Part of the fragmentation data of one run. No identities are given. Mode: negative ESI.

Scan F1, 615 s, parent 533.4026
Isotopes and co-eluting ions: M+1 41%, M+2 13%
[473.385,100]|[474.387,35]|[475.387,7]|[126.904,3]|[219.089,3]

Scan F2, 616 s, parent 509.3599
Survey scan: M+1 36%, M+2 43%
[138.057,100]|[363.187,95]

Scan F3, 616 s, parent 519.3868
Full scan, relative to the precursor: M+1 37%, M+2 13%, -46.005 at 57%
[473.384,100]|[474.389,23]|[126.905,9]

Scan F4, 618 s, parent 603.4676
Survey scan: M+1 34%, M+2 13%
[126.905,100]|[603.470,90]|[255.233,45]|[347.224,22]|[256.240,19]

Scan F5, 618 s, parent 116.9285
[116.928,100]|[100.925,57]

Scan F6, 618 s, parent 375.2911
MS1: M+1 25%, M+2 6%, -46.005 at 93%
[215.100,100]

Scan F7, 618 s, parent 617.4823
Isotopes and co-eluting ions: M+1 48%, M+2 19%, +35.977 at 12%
[363.184,100]|[601.450,95]|[617.482,94]|[602.456,82]|[531.373,81]|[532.372,70]|[364.188,38]|[603.456,31]|[126.904,13]|[364.170,12]

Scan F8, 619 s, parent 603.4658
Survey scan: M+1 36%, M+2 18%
[126.905,100]|[255.234,44]|[603.466,36]

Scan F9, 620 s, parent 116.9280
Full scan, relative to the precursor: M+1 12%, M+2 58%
[116.928,100]|[100.926,69]

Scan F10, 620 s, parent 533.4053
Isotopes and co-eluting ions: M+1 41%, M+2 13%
[473.385,100]|[474.386,28]|[475.387,5]|[126.905,4]|[219.089,2]|[388.278,1]|[475.360,1]

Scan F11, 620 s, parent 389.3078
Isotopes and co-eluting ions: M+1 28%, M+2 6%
[329.291,100]

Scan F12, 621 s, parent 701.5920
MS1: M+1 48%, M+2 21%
[641.573,100]|[642.576,49]|[126.905,30]|[643.578,23]|[312.291,14]|[312.280,8]|[313.292,7]|[284.994,6]

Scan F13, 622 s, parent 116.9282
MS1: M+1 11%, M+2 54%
[116.927,100]|[100.927,68]

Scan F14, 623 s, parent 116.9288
[116.929,100]

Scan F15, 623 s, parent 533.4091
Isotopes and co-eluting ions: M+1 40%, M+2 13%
[473.385,100]|[474.388,39]|[475.387,8]|[126.905,4]|[473.311,2]|[209.082,1]

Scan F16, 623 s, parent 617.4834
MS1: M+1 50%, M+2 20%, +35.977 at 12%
[601.452,100]|[531.373,97]|[363.185,77]|[602.449,36]|[617.484,34]|[532.371,33]|[364.185,28]|[365.192,20]|[126.905,13]|[141.017,11]|[535.606,10]|[603.441,10]|[570.278,9]

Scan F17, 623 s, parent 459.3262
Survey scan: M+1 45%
[459.327,100]|[129.057,48]

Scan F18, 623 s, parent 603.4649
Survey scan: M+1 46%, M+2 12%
[126.905,100]|[255.232,40]|[603.465,35]

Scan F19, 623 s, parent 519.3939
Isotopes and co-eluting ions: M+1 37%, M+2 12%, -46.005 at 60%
[473.386,100]|[474.388,44]|[475.390,11]|[459.330,9]

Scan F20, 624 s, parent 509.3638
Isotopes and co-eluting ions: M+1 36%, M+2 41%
[433.261,100]|[138.056,90]

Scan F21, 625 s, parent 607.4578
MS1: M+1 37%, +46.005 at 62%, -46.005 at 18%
[530.467,100]|[529.464,94]|[221.153,81]

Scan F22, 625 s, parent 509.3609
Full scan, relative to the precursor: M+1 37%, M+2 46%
[433.267,100]

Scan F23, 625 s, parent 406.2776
[389.256,100]

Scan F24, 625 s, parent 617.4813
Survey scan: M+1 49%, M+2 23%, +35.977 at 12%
[363.186,100]|[601.453,65]|[617.486,48]|[531.372,38]|[532.371,24]|[602.456,19]|[603.444,17]|[364.187,17]|[126.907,13]|[284.271,10]|[363.209,10]

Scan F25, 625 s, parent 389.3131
[329.288,100]

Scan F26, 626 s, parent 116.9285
[116.929,100]|[100.925,71]

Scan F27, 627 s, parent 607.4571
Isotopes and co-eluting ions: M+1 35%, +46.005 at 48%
[529.462,100]|[126.905,82]|[272.230,47]|[277.187,40]

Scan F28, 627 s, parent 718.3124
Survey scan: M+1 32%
[312.290,100]|[126.905,93]|[313.289,57]|[284.299,40]|[328.277,23]

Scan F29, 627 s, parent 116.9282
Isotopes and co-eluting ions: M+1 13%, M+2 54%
[116.928,100]|[100.927,28]

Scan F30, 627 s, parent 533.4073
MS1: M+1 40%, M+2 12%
[473.385,100]|[474.388,33]|[475.391,8]|[126.907,3]|[457.364,2]|[297.718,1]|[112.983,1]|[456.385,1]

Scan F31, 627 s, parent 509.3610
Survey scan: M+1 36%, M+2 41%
[126.902,100]

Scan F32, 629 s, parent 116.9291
[116.929,100]|[100.927,22]

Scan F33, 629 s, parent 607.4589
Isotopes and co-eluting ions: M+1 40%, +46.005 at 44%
[529.461,100]|[298.229,28]|[530.474,28]|[126.903,23]|[605.459,23]|[531.380,22]

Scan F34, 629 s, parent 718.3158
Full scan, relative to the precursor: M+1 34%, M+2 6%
[312.291,100]|[284.300,12]|[313.296,10]|[670.607,9]|[716.581,8]

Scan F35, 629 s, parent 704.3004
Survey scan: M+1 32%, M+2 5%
[642.577,100]|[643.576,53]|[126.905,42]|[644.576,24]|[641.574,17]|[312.291,9]

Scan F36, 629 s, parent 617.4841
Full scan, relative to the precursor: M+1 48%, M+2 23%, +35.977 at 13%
[363.184,100]|[531.373,96]|[601.451,87]|[617.482,48]|[364.185,43]|[532.375,36]|[602.455,31]|[603.456,18]|[533.372,13]|[615.439,12]|[284.264,11]|[269.252,11]|[299.874,9]|[255.231,8]

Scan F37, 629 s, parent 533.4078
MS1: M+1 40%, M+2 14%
[473.386,100]|[474.389,33]|[475.388,8]|[126.905,2]|[433.195,2]|[219.086,1]

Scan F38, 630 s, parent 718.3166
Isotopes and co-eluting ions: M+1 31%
[312.292,100]|[313.295,19]|[126.901,8]|[533.341,8]|[502.236,7]|[282.284,6]

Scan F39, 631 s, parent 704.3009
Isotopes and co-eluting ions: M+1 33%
[642.577,100]|[126.905,40]|[643.568,24]|[641.573,16]|[312.288,10]|[644.582,9]|[312.293,9]|[171.165,8]

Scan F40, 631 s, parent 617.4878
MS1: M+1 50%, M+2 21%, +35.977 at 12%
[601.452,100]|[531.374,78]|[363.184,75]|[617.484,37]|[364.189,34]|[532.372,30]|[602.456,26]|[269.252,25]|[603.452,18]|[533.370,18]|[283.257,12]|[533.390,11]|[540.776,9]|[283.267,8]

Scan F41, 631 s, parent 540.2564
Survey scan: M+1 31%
[126.904,100]|[150.986,10]

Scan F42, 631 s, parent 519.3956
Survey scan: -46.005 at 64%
[473.386,100]|[474.387,39]|[475.373,5]

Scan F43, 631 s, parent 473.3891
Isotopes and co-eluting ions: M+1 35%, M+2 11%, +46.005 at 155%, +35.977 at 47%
[473.385,100]|[126.905,19]|[457.353,10]|[219.092,8]|[387.274,6]|[143.108,5]

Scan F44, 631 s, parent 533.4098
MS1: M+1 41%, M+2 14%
[473.385,100]|[474.388,40]|[475.385,11]|[126.905,5]|[387.276,3]|[296.102,2]|[329.282,2]|[457.361,2]|[236.107,1]|[219.086,1]

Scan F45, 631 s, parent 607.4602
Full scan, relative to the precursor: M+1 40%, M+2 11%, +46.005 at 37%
[529.467,100]|[220.149,86]

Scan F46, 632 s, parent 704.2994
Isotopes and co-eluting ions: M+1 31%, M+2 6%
[642.575,100]|[643.576,44]|[126.906,37]|[641.579,19]|[644.569,15]|[126.899,10]

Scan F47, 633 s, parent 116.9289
[116.929,100]|[100.925,58]

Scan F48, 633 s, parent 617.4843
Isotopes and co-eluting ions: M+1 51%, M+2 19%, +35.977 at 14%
[601.450,100]|[363.185,92]|[531.375,82]|[617.484,61]|[532.377,40]|[364.187,30]|[602.454,28]|[603.456,17]|[365.191,13]|[269.249,12]|[602.238,10]|[141.018,9]

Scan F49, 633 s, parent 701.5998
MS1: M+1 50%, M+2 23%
[641.575,100]|[642.577,50]|[126.905,21]|[643.577,12]|[313.288,5]|[312.293,4]|[313.299,4]|[641.700,4]

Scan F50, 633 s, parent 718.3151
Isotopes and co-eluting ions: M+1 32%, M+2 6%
[312.291,100]|[313.295,30]|[314.296,16]|[126.906,8]|[328.285,7]

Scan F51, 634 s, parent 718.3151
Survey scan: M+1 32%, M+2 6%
[312.291,100]|[313.295,41]|[126.905,6]|[598.278,4]|[578.267,3]

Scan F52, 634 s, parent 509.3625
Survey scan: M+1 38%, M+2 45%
[232.083,100]

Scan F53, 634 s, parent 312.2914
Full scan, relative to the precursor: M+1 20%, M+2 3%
[312.290,100]|[266.659,54]

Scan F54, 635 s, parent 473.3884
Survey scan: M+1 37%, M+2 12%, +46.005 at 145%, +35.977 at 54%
[126.905,100]|[473.384,75]|[387.277,9]|[219.088,9]|[162.881,5]|[457.356,5]|[458.356,4]

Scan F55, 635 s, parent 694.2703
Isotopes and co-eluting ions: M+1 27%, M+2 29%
[126.908,100]|[363.187,69]

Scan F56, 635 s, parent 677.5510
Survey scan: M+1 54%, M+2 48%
[126.905,100]

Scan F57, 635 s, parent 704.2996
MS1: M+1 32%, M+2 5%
[642.576,100]|[643.577,54]|[313.293,24]|[642.552,24]|[126.906,19]|[312.294,18]|[644.579,16]|[702.539,12]|[644.556,8]|[127.031,8]

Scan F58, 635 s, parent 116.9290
[116.929,100]|[100.926,22]

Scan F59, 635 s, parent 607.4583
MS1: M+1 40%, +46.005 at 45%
[529.460,100]|[126.906,29]|[531.378,28]

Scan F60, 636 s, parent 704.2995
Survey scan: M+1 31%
[642.576,100]|[643.574,47]|[126.906,34]|[312.291,27]|[644.578,25]|[641.568,17]|[702.542,8]

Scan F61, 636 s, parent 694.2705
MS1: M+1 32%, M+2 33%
[126.906,100]|[227.202,34]|[163.040,32]

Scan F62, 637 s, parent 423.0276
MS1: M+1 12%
[293.707,100]

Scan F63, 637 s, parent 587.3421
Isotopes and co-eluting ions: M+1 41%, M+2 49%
[533.352,100]|[255.234,66]|[112.986,36]|[534.357,31]|[425.132,15]

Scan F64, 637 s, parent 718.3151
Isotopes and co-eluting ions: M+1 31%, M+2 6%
[312.292,100]|[313.295,20]|[126.907,4]|[314.299,2]|[328.287,2]|[126.901,2]|[579.269,2]|[670.602,2]|[302.992,2]|[514.259,2]

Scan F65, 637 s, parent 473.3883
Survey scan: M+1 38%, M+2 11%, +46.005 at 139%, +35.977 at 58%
[473.384,100]|[126.905,73]|[457.348,9]|[387.276,8]|[219.087,6]|[162.882,5]|[458.356,5]|[313.258,4]

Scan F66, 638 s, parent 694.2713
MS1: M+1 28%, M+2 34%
[126.905,100]|[329.281,50]

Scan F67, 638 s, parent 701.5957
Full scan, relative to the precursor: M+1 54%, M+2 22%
[641.572,100]|[642.576,33]|[643.571,18]|[126.905,11]|[312.293,8]|[313.295,3]

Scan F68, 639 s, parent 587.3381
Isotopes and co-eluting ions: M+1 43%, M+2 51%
[533.351,100]|[255.235,52]|[112.987,37]|[534.358,37]|[535.347,28]|[585.499,22]|[266.997,19]

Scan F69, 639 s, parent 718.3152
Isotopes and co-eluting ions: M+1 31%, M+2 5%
[312.291,100]|[313.296,17]|[579.277,2]|[578.272,2]|[305.982,2]|[328.285,2]|[314.297,2]|[312.327,2]|[337.097,2]|[716.579,1]|[598.264,1]|[322.985,1]|[520.174,1]|[126.906,1]|[550.782,1]

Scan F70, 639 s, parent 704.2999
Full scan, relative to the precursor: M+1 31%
[642.575,100]|[312.289,38]|[643.575,36]|[126.905,14]|[641.573,10]|[645.581,7]|[117.125,6]|[644.567,6]|[641.549,5]|[644.586,5]

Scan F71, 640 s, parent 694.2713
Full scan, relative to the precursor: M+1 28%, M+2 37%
[126.905,100]|[675.469,54]|[677.453,45]

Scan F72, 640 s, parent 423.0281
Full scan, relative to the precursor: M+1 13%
[367.165,100]

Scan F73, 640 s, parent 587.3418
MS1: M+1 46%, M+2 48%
[533.352,100]|[112.985,63]|[255.235,57]|[534.356,29]|[535.353,18]|[256.235,15]

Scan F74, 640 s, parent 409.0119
[389.256,100]|[390.256,54]|[391.258,52]

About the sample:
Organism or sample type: Asparagopsis taxiformis
Acquired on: Bruker timsTOF
Study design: Seasonal survey of the red alga Asparagopsis taxiformis at Mediterranean sites, linking metabolite profiles to season and seawater temperature. Extracts of gametophytes were separated into crude and vacuum liquid chromatography fractions and profiled by LC-MS/MS.
Run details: sampling year: 2022; extract: crude extract; material: gametophyte thalli; time: Summer
Dataset: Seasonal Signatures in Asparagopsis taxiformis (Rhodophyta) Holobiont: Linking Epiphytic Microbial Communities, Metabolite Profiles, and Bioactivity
